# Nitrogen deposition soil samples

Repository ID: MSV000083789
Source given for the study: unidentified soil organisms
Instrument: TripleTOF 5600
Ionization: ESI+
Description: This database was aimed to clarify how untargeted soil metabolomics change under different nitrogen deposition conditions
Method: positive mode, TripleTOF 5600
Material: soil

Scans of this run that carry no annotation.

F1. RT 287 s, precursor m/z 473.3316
- main peaks (20-100%): 248.1616
- other peaks (0-20%): 183.1153 419.1605

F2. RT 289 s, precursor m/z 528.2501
- main peaks (20-100%): 91.0569 145.0630 145.0689 163.0776 189.1262 217.1606 249.1697 343.1465 468.1150 475.2378 528.2427
- other peaks (0-20%): 107.0479 222.1089

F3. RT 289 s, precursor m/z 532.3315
- main peaks (20-100%): 123.0835 185.1373 223.1026 303.1496 327.0890 454.2398 470.1601 479.2476 479.2773 496.2759 497.2529 497.3096 515.2795 532.3280
- other peaks (0-20%): 95.0839 119.0877 121.0634 221.0430 229.1291 515.3171

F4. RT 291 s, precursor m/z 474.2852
- main peaks (20-100%): 246.2429 295.0990 397.2471 414.1724
- other peaks (0-20%): 46.0687 131.0804

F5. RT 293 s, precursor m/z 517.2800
- main peaks (20-100%): 121.1022 149.0652 173.0862 177.0544 201.0594 239.0819 239.0886 301.1392 517.2738
- other peaks (0-20%): 145.0318 261.0761 291.1007 463.2316

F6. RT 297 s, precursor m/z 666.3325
- main peaks (20-100%): 613.3450 666.3376
- other peaks (0-20%): 46.0673 155.0632 155.0702 173.0807 227.1066 345.1438 363.1587 631.3306

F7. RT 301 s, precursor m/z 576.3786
- main peaks (20-100%): 332.1964 576.3809
- other peaks (0-20%): 86.0972 110.0703 120.0789 157.1327 185.1284 185.1642 199.1410 199.1798 209.1347 213.1560 233.1650 245.1865 251.1495 261.1585 316.2182 336.2487 350.2141 364.2280 417.2732 445.2703 445.2891 449.3282 463.2959 530.3669 531.3618 558.3693

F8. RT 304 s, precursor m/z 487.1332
- main peaks (20-100%): 348.1212 349.1234 397.1432 441.1311
- other peaks (0-20%): 137.0598 147.0448 187.1086 243.0684 335.0945 346.0997 384.1283 441.1093 469.2885

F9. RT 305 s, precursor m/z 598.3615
- main peaks (20-100%): 598.3589
- other peaks (0-20%): 86.0957 209.1351 211.1263 227.1758 237.1323 346.2152 414.2402 485.2850 570.4004 580.3408

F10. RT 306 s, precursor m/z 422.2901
- main peaks (20-100%): 116.9673 136.0627 195.0375 301.1778 405.2339
- other peaks (0-20%): 83.0500 101.0621 105.0731 143.0886 145.0960 146.0691 147.0786 152.9868 196.0668 217.0574 217.1240 225.1217 227.1331 233.1338 269.1690 277.2078 329.2367 330.2460 369.2585 387.1481 404.2041 404.2467 405.2612

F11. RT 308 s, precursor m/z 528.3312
- main peaks (20-100%): 250.1777
- other peaks (0-20%): 228.1901 260.8552 301.1465 493.2263 493.3125

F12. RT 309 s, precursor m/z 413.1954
- main peaks (20-100%): 413.1906
- other peaks (0-20%): 67.0586 83.0929 102.1314 353.2140 353.2361 367.1710 395.0940
